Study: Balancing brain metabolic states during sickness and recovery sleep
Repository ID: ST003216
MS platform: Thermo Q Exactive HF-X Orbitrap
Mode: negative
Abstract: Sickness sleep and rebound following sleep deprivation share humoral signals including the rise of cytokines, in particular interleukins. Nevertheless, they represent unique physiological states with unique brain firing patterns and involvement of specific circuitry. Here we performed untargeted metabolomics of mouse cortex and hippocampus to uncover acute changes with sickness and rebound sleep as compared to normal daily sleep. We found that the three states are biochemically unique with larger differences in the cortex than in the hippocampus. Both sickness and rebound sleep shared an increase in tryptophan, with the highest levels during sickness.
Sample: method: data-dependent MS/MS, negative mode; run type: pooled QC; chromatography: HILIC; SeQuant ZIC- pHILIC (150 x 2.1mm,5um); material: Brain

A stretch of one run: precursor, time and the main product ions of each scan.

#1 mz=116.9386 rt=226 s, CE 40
99.9257 999
100.9258 24

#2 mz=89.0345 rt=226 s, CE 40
59.3223 627
71.0139 999

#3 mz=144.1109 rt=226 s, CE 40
83.0501 72
99.9257 999
101.0605 62
144.1110 839

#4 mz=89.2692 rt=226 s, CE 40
70.6693 398
71.0137 999

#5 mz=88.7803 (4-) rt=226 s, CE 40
57.4314 302
71.0134 999
87.0085 437
108.0511 298
131.9437 343
150.7818 363
222.4006 295
232.1663 423
250.4173 395
303.4135 386
327.5166 379
328.4760 335

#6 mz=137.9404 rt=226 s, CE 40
91.0186 26
92.0268 22
108.0216 999
111.9374 387
137.9404 172

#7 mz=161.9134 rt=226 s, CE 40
115.9206 999
144.8909 20
161.9130 168

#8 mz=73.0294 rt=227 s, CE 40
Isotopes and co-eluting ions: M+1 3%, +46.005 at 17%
72.9930 25
73.0294 999

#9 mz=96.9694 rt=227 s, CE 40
78.9590 999
78.9665 206
96.9696 186

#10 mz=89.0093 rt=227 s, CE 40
51.3913 467
71.0137 999
79.4875 489

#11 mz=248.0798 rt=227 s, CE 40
79.9573 98
134.9168 35
149.1860 35
176.9940 119
184.0015 952
209.2252 46
228.8308 43
248.0800 999

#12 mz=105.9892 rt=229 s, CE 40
59.9963 999
64.0191 115
65.0144 140
78.9589 499
105.9892 129
